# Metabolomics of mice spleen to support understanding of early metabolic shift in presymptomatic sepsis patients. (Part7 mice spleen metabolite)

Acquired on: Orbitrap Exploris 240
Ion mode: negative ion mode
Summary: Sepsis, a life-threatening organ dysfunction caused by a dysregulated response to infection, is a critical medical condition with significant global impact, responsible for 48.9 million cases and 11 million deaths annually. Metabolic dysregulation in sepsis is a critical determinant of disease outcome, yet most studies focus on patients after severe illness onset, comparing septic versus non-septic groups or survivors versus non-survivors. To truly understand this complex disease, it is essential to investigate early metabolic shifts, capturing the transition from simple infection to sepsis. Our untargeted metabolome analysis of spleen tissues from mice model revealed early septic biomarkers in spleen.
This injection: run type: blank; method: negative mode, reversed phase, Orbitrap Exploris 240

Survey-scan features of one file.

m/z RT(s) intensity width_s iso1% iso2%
143.865 369 4.2e4 88 - -
223.840 369 4.0e4 61 - -
174.829 370 4.0e4 61 - -
171.012 370 2.9e4 10 - -
437.814 370 2.8e4 25 - -
248.849 370 2.3e4 74 - -
240.855 371 6.4e4 43 - -
145.051 371 3.3e4 6 - -
159.887 371 2.5e4 77 - -
263.853 371 2.4e4 67 - -
280.825 371 2.4e4 52 - -
667.705 371 2.9e4 30 - -
243.033 372 3.9e4 3 - -
191.855 372 2.3e4 43 - -
330.827 373 3.2e4 92 - -
306.773 373 2.5e4 21 - -
175.942 373 2.2e4 30 - -
318.798 373 7.8e4 59 - -
134.875 373 4.0e4 83 - -
252.830 373 3.4e4 25 - -
166.833 373 2.6e4 37 - -
261.864 373 2.2e4 17 - -
242.852 374 5.8e4 81 - -
321.841 374 2.8e4 36 - -
158.847 375 3.5e4 26 - -
213.023 375 2.3e4 6 - -
244.849 375 2.2e4 26 - -
199.851 376 2.1e4 4 - -
224.909 377 3.3e4 19 - -
242.887 378 8.1e4 77 - -
295.881 378 4.2e4 8 - -
158.939 378 3.1e4 32 - -
654.721 378 2.3e4 8 - -
342.824 378 2.2e4 18 - -
291.885 378 8.2e4 4 - -
282.989 378 3.5e4 2 - -
147.947 379 2.3e4 4 - -
657.717 379 2.2e4 18 - -
472.761 380 2.5e4 69 - -
278.829 381 2.6e4 70 - -
165.019 382 4.7e4 6 - -
159.869 383 6.2e4 115 - -
185.884 383 4.9e4 75 - -
121.029 383 2.8e4 8 - -
273.881 383 2.5e4 38 - -
474.760 383 2.4e4 29 - -
218.817 384 3.0e4 61 - -
126.905 384 2.7e4 46 - -
310.931 384 2.2e4 7 - -
474.781 386 2.4e4 52 - -
483.792 386 2.3e4 62 - -
106.944 387 3.3e4 26 - -
93.909 387 3.1e4 10 - -
654.720 387 2.6e4 6 - -
186.853 387 2.4e4 41 - -
302.874 388 2.9e4 70 - -
228.897 388 2.4e4 22 - -
275.824 388 2.2e4 13 - -
269.975 389 6.7e4 4 - -
195.837 389 3.2e4 52 - -
217.851 389 2.7e4 71 - -
280.004 389 2.6e4 3 - -
141.868 390 5.8e4 67 - -
214.880 390 3.4e4 51 - -
203.087 390 3.1e4 49 - -
110.976 390 2.3e4 29 - -
558.717 390 2.2e4 75 - -
277.877 390 2.9e4 94 - -
466.747 390 2.7e4 33 - -
341.804 390 2.5e4 20 - -
271.166 391 4.5e4 4 - -
195.904 391 3.5e4 32 - -
257.049 392 6.0e4 4 - -
204.897 393 4.7e4 26 - -
271.835 393 3.0e4 39 - -
306.773 393 2.5e4 12 - -
222.985 394 2.8e4 102 - -
252.881 394 2.7e4 59 - -
180.862 394 2.8e4 20 - -
274.960 396 3.2e4 67 - -
293.897 396 2.6e4 8 - -
244.849 396 2.2e4 30 - -
679.705 396 3.1e4 49 - -
294.841 396 2.1e4 26 - -
303.926 397 3.9e4 9 - -
606.735 397 3.3e4 20 - -
195.855 397 3.1e4 74 - -
205.932 397 2.6e4 9 - -
215.905 397 2.5e4 33 - -
162.934 397 2.2e4 13 - -
299.825 398 3.0e4 73 - -
358.841 398 2.4e4 13 - -
488.778 398 2.4e4 4 - -
468.817 399 2.5e4 5 - -
178.865 399 2.2e4 3 - -
410.812 399 2.6e4 27 - -
302.912 399 2.4e4 20 - -
159.066 400 4.4e4 4 - -
102.934 401 5.7e4 15 - -
519.779 401 2.7e4 35 - -
657.750 401 2.3e4 16 - -
223.902 402 9.0e4 17 - -
209.923 402 3.3e4 25 - -
212.911 402 2.8e4 6 - -
222.902 402 2.7e4 12 - -
191.861 403 5.3e4 56 - -
269.877 403 4.3e4 24 - -
216.870 403 3.7e4 76 - -
158.939 403 2.8e4 34 - -
273.881 403 2.7e4 25 - -
217.871 403 2.5e4 41 - -
191.020 403 2.2e4 7 - -
159.878 404 2.8e4 39 - -
331.906 405 4.0e4 4 - -
341.935 405 3.9e4 5 - -
225.007 405 3.4e4 7 - -
181.853 405 2.4e4 15 - -
265.877 405 3.8e4 30 - -
134.895 406 6.9e4 3 - -
121.905 406 6.4e4 11 - -
207.012 406 6.0e4 3 - -
184.856 406 4.8e4 60 - -
220.814 406 3.3e4 56 - -
133.904 406 3.1e4 56 - -
199.851 406 3.1e4 6 - -
124.891 406 2.7e4 26 - -
237.873 406 2.6e4 16 - -
556.764 406 2.5e4 36 - -
477.779 407 2.6e4 36 - -
367.907 407 2.3e4 9 - -
190.888 407 2.2e4 6 - -
339.807 408 5.9e4 14 - -
690.694 408 2.8e4 17 - -
667.704 408 2.4e4 24 - -
197.852 408 2.4e4 7 - -
573.789 408 2.5e4 8 - -
237.855 408 2.5e4 36 - -
240.872 409 8.1e4 81 - -
185.875 409 7.5e4 86 - -
216.864 409 5.4e4 34 - -
145.923 409 3.1e4 10 - -
211.831 409 3.0e4 26 - -
358.841 409 2.4e4 4 - -
143.932 409 2.4e4 5 - -
622.760 410 2.5e4 8 - -
367.013 410 5.8e4 3 - -
271.065 410 5.1e4 3 - -
176.906 410 3.1e4 34 - -
281.863 410 3.0e4 61 - -
136.872 411 5.1e4 73 - -
174.865 411 4.9e4 62 - -
180.862 411 2.8e4 5 - -
341.804 411 2.5e4 11 - -
129.056 411 2.3e4 23 - -
208.851 411 2.2e4 11 - -
261.864 412 3.0e4 53 - -
228.897 412 2.4e4 18 - -
754.739 412 2.4e4 5 - -
193.839 413 5.7e4 54 - -
279.866 413 4.0e4 51 - -
124.886 413 2.5e4 60 - -
439.888 413 2.2e4 4 - -
315.804 413 2.2e4 10 - -
191.843 414 4.3e4 44 - -
87.009 414 2.8e4 42 - -
212.864 414 2.5e4 43 - -
324.881 414 2.3e4 5 - -
210.867 414 7.0e4 57 - -
243.135 414 5.7e4 3 - -
281.902 414 4.3e4 54 - -
357.128 414 4.3e4 3 - -
261.900 414 2.9e4 47 - -
247.877 414 2.6e4 12 - -
266.896 414 2.4e4 48 - -
320.834 414 2.4e4 20 - -
475.780 414 2.3e4 7 - -
455.787 415 2.5e4 13 - -
205.883 416 2.9e4 86 - -
224.965 416 2.7e4 5 - -
372.899 416 2.4e4 8 - -
214.867 416 9.1e4 40 - -
257.906 416 3.9e4 40 - -
269.838 416 2.9e4 60 - -
417.852 416 2.7e4 45 - -
165.894 416 2.6e4 3 - -
204.974 417 2.4e4 4 - -
111.020 417 2.3e4 42 - -
314.848 418 2.4e4 16 - -
205.933 418 2.2e4 7 - -
131.071 418 4.1e4 48 - -
222.901 418 2.7e4 13 - -
106.944 418 2.7e4 5 - -
247.902 418 2.2e4 10 - -
270.971 419 6.0e4 47 - -
256.868 419 4.0e4 52 - -
498.785 419 2.8e4 26 - -
483.792 419 2.8e4 23 - -
267.934 419 2.4e4 10 - -
555.722 419 2.2e4 15 - -
219.951 420 4.5e4 19 - -
667.705 420 2.2e4 16 - -
171.066 420 8.4e4 3 - -
199.044 420 7.1e4 3 - -
324.880 420 2.5e4 3 - -
495.792 420 2.3e4 24 - -
480.812 420 2.3e4 12 - -
159.887 420 2.3e4 23 - -
87.009 420 2.3e4 7 - -
223.901 421 6.3e4 5 - -
237.931 421 2.9e4 19 - -
84.991 421 2.7e4 13 - -
160.976 422 3.0e4 34 - -
168.876 422 2.9e4 67 - -
378.845 422 2.3e4 20 - -
754.740 422 2.3e4 8 - -
124.886 422 2.2e4 10 - -
206.979 422 2.2e4 17 - -
324.007 423 6.0e4 3 - -
154.974 423 4.5e4 42 - -
377.911 423 4.2e4 4 - -
224.909 423 4.0e4 46 - -
187.842 423 3.6e4 49 - -
93.909 423 3.0e4 20 - -
472.761 423 2.9e4 20 - -
223.901 424 7.2e4 9 - -
176.979 424 3.6e4 12 - -
334.036 424 3.4e4 3 - -
348.839 424 2.9e4 13 - -
552.724 424 2.8e4 23 - -
152.978 424 5.5e4 75 - -
176.906 424 2.7e4 15 - -
158.847 424 2.3e4 5 - -
285.080 425 7.4e4 3 - -
182.989 425 7.0e4 9 - -
198.937 425 2.6e4 7 - -
558.717 425 2.4e4 13 - -
474.760 425 2.3e4 35 - -
230.986 426 8.8e4 3 - -
289.895 426 3.9e4 57 - -
227.093 426 6.4e4 3 - -
199.887 426 5.6e4 86 - -
102.934 426 5.6e4 24 - -
529.802 426 2.8e4 14 - -
153.913 426 2.4e4 7 - -
204.974 426 2.4e4 11 - -
477.779 426 2.2e4 11 - -
103.977 426 2.2e4 11 - -
261.134 427 8.9e4 3 - -
101.981 427 5.4e4 65 - -
394.903 427 5.3e4 10 - -
219.951 427 4.7e4 17 - -
203.074 427 3.2e4 23 - -
611.717 427 2.5e4 26 - -
343.893 427 2.4e4 10 - -
276.874 427 2.4e4 11 - -
173.909 428 2.8e4 18 - -
342.854 428 2.5e4 3 - -
250.884 428 5.1e4 52 - -
314.848 428 2.4e4 14 - -
205.014 429 4.8e4 20 - -
222.902 429 2.7e4 17 - -
105.017 429 2.5e4 31 - -
206.855 430 6.0e4 21 - -
94.917 430 2.8e4 83 - -
179.903 430 2.6e4 101 - -
302.822 430 2.5e4 19 - -
252.881 430 2.3e4 5 - -
259.919 430 2.3e4 7 - -
223.840 430 2.2e4 11 - -
524.776 430 4.0e4 35 - -
257.920 431 2.7e4 7 - -
654.805 431 2.3e4 6 - -
102.933 432 4.2e4 3 - -
146.935 432 3.6e4 17 - -
419.992 432 3.0e4 4 - -
174.926 432 2.9e4 6 - -
267.934 432 2.7e4 5 - -
273.881 432 2.4e4 11 - -
392.894 432 2.2e4 10 - -
114.918 432 6.9e4 9 - -
223.901 432 6.7e4 12 - -
161.894 432 3.4e4 113 - -
247.902 432 3.4e4 23 - -
519.778 432 2.8e4 28 - -
174.908 432 2.5e4 35 - -
386.860 433 3.3e4 34 - -
158.847 433 2.5e4 7 - -
102.934 434 6.5e4 7 - -
466.748 434 3.1e4 47 - -
330.827 434 2.8e4 28 - -
408.789 434 2.7e4 23 - -
201.911 434 2.3e4 9 - -
256.921 434 2.2e4 5 - -
593.795 434 2.2e4 7 - -
136.984 434 3.7e4 60 - -
328.948 434 3.2e4 3 - -
288.936 434 2.4e4 16 - -
481.793 434 2.2e4 11 - -
452.923 434 2.2e4 13 - -
219.949 435 3.1e4 5 - -
134.914 435 2.9e4 48 - -
185.082 436 3.6e4 4 - -
690.694 436 3.1e4 45 - -
156.895 436 2.3e4 9 - -
474.761 436 2.2e4 7 - -
301.931 436 5.6e4 3 - -
606.735 436 2.7e4 37 - -
311.962 437 7.2e4 3 - -
125.097 437 5.8e4 3 - -
305.013 437 2.3e4 3 - -
346.864 437 2.3e4 31 - -
402.851 437 2.3e4 9 - -
332.020 438 9.2e4 3 - -
329.927 438 9.1e4 3 - -
321.991 438 7.5e4 3 - -
209.079 438 7.1e4 3 - -
299.096 438 5.1e4 3 - -
230.986 438 4.6e4 6 - -
318.872 438 3.1e4 59 - -
180.879 438 4.0e4 73 - -
204.018 438 3.4e4 41 - -
257.913 438 2.8e4 13 - -
263.866 438 2.8e4 11 - -
318.041 438 2.4e4 5 - -
522.776 438 2.4e4 22 - -
342.854 439 2.4e4 9 - -
327.994 440 8.7e4 3 - -
362.030 440 7.7e4 3 - -
329.991 440 5.8e4 3 - -
340.019 440 5.5e4 3 - -
361.029 440 4.4e4 3 - -
255.070 440 3.2e4 3 - -
193.951 440 2.3e4 15 - -
417.851 440 2.3e4 26 - -
626.705 440 2.2e4 17 - -
102.934 440 5.0e4 5 - -
756.740 440 2.5e4 22 - -
371.849 440 2.4e4 5 - -
302.822 440 2.3e4 10 - -
127.942 441 2.7e4 12 - -
158.939 441 2.4e4 28 - -
214.926 442 3.9e4 70 - -
511.819 442 3.3e4 11 - -
679.706 442 2.2e4 15 - -
214.145 442 9.3e4 3 - -
336.187 443 7.7e4 3 - -
87.009 443 2.5e4 25 - -
452.850 443 2.4e4 8 - -
255.062 444 8.5e4 3 - -
121.029 444 2.5e4 18 - -
152.002 444 2.2e4 3 - -
133.907 444 5.6e4 10 - -
494.816 444 2.7e4 5 - -
111.020 444 2.3e4 14 - -
316.875 445 7.7e4 118 - -
185.082 445 6.4e4 4 - -
666.767 445 2.2e4 7 - -
458.862 446 3.0e4 26 - -
237.930 446 2.5e4 14 - -
171.066 446 2.3e4 7 - -
313.112 447 3.1e4 3 - -
505.801 447 3.0e4 89 - -
205.035 447 2.5e4 16 - -
333.864 447 2.4e4 7 - -
446.832 447 2.3e4 5 - -
480.774 448 2.4e4 40 - -
299.027 448 9.2e4 3 - -
415.954 448 6.9e4 3 - -
102.933 448 5.1e4 6 - -
403.198 448 2.9e4 3 - -
299.825 448 2.3e4 9 - -
408.843 449 3.0e4 19 - -
392.894 450 3.5e4 9 - -
395.893 451 2.7e4 5 - -
168.103 452 6.1e4 3 - -
488.779 452 3.0e4 15 - -
180.879 452 2.4e4 6 - -
102.957 452 4.0e4 94 - -
263.866 452 2.8e4 24 - -
185.118 453 6.5e4 3 - -
269.085 453 5.2e4 3 - -
466.796 453 2.7e4 12 - -
294.065 454 5.6e4 3 - -
188.951 454 3.7e4 3 - -
306.908 454 2.6e4 13 - -
679.705 454 2.6e4 7 - -
481.793 454 2.3e4 10 - -
262.858 454 2.7e4 6 - -
417.213 455 4.9e4 3 - -
630.765 455 2.7e4 11 - -
152.035 455 6.7e4 3 - -
345.156 455 6.2e4 3 - -
517.779 455 3.8e4 66 - -
822.726 455 2.4e4 4 - -
536.084 456 4.6e4 3 - -
284.878 456 3.4e4 6 - -
346.864 456 3.1e4 16 - -
131.944 456 2.9e4 28 - -
251.938 456 2.8e4 9 - -
338.874 456 2.6e4 13 - -
